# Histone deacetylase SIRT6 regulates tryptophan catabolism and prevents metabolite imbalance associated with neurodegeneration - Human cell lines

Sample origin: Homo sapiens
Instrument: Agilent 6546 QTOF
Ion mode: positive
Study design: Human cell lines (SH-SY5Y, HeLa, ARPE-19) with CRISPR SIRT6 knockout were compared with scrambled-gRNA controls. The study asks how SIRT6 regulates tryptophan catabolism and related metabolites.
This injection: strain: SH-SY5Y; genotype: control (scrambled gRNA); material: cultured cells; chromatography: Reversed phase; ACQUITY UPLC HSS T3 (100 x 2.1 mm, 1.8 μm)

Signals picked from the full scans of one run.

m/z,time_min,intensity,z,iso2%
91.504,6.03,1.8e4,-,-
376.170,6.03,1.5e4,1,-
288.123,6.03,1.5e4,1,-
283.126,6.05,7.7e4,1,-
483.207,6.05,3.3e4,1,-
257.247,6.05,2.9e4,-,-
305.108,6.05,1.7e4,1,-
311.068,6.05,1.2e4,-,-
246.463,6.05,1.2e4,-,-
401.250,6.07,4.6e4,1,-
226.053,6.07,1.5e4,-,-
206.153,6.07,1.3e4,-,-
494.666,6.07,1.3e4,2,-
280.129,6.09,2.5e4,1,-
274.157,6.11,8.2e4,2,-
359.141,6.11,1.2e4,-,-
345.143,6.13,2.5e4,-,-
455.158,6.13,1.9e4,-,-
102.091,6.17,5.2e4,-,-
61.007,6.17,4.1e4,-,-
173.078,6.17,2.0e4,-,-
310.112,6.17,1.5e4,-,-
488.264,6.20,1.9e4,3,-
316.126,6.20,1.6e4,-,-
559.187,6.20,1.6e4,2,-
189.123,6.20,1.2e4,-,-
307.064,6.22,6.9e4,1,-
285.082,6.22,5.7e4,-,-
190.053,6.22,4.8e4,1,-
263.142,6.22,4.1e4,1,-
357.087,6.22,1.9e4,-,-
156.042,6.22,1.4e4,-,-
323.038,6.22,1.3e4,-,-
111.020,6.22,1.3e4,-,-
251.085,6.22,1.2e4,-,-
136.112,6.24,4.8e4,1,-
601.333,6.26,7.1e4,1,-
375.223,6.26,1.8e4,-,-
194.117,6.28,3.5e4,-,-
181.083,6.30,5.3e4,-,-
334.139,6.30,1.9e4,-,-
245.089,6.30,1.5e4,-,-
234.079,6.32,9.2e4,1,-
158.002,6.32,8.2e4,1,-
144.174,6.32,5.5e4,-,-
295.164,6.32,3.8e4,1,-
363.624,6.32,3.1e4,2,-
389.238,6.32,2.8e4,-,-
301.170,6.32,2.7e4,2,-
354.194,6.32,2.1e4,-,-
159.065,6.34,8.5e4,1,-
405.569,6.34,2.3e4,2,-
376.170,6.34,1.7e4,-,-
615.323,6.34,1.3e4,-,-
615.123,6.34,1.2e4,-,-
90.507,6.36,4.9e4,-,-
225.109,6.36,1.8e4,-,-
287.585,6.36,1.5e4,-,-
113.059,6.38,2.4e4,-,-
153.052,6.38,1.5e4,-,-
434.572,6.38,1.2e4,2,-
431.765,6.40,5.5e4,2,-
267.144,6.40,2.7e4,-,-
267.133,6.43,7.4e4,-,-
276.180,6.43,4.8e4,-,-
244.154,6.43,4.0e4,-,-
401.202,6.43,2.0e4,-,-
419.189,6.43,1.9e4,-,-
318.164,6.43,1.6e4,-,-
237.123,6.45,4.9e4,-,-
352.197,6.45,4.1e4,2,-
244.056,6.45,2.4e4,-,-
471.153,6.45,1.9e4,-,-
245.051,6.45,1.6e4,-,-
158.082,6.45,1.2e4,-,-
130.065,6.47,1.0e5,1,-
146.060,6.47,9.5e4,1,-
712.091,6.47,7.8e4,1,-
465.179,6.47,5.4e4,-,-
667.195,6.47,5.0e4,1,31
144.080,6.47,4.4e4,-,-
221.092,6.47,4.3e4,-,-
204.089,6.47,3.9e4,2,-
157.076,6.47,3.8e4,-,-
810.132,6.47,3.8e4,1,12
765.002,6.47,3.7e4,1,-
632.249,6.47,3.3e4,2,-
160.075,6.47,3.1e4,-,-
969.092,6.47,3.0e4,1,-
346.154,6.47,2.9e4,-,-
118.065,6.47,2.8e4,-,-
143.073,6.47,2.5e4,-,-
841.323,6.47,2.5e4,1,-
703.387,6.47,2.4e4,-,-
868.137,6.47,2.3e4,1,-
170.060,6.47,2.3e4,-,-
205.372,6.47,2.2e4,-,-
203.081,6.47,2.1e4,-,-
237.086,6.47,2.1e4,-,-
870.277,6.47,1.8e4,1,-
